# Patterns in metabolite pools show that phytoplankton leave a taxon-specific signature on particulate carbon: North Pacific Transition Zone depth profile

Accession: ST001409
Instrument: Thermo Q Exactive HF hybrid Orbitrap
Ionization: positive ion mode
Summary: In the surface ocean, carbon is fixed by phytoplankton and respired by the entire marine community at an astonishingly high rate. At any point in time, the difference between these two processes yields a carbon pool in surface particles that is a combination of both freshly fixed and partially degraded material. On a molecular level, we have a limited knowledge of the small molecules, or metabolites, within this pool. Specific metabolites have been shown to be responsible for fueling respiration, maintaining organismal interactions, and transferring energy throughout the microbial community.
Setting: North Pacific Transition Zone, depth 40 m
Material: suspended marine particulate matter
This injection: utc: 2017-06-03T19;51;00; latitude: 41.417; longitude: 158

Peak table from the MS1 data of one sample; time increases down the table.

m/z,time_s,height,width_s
281.888,120,9.6e4,27
318.170,120,6.2e4,19
279.890,121,3.6e5,24
283.175,121,3.1e5,5
277.890,121,2.5e5,31
192.159,121,1.6e5,5
305.244,121,9.0e4,6
456.274,121,8.9e4,10
462.291,121,8.7e4,6
143.107,121,8.7e4,5
317.150,121,7.1e4,8
534.291,121,6.8e4,12
298.165,121,6.8e4,16
185.117,121,6.6e4,12
368.822,121,5.6e4,19
147.931,121,4.9e4,26
313.996,121,4.4e4,23
256.300,121,4.2e4,15
96.081,122,3.4e5,10
289.249,122,2.1e5,5
418.265,122,1.2e5,7
198.185,122,1.1e5,6
212.033,122,4.2e4,34
105.074,122,4.0e4,22
312.129,123,4.1e4,4
121.076,123,4.0e4,17
167.107,124,1.2e5,9
167.007,124,5.9e4,93
134.064,124,5.2e4,5
139.988,124,4.6e4,28
156.138,124,4.0e4,4
342.239,125,1.2e5,11
316.223,125,1.0e5,12
550.286,125,7.4e4,10
266.186,125,5.7e4,16
414.989,125,4.9e4,19
445.667,125,4.0e4,7
550.709,126,6.4e4,35
657.255,126,5.7e4,33
357.967,126,5.0e4,21
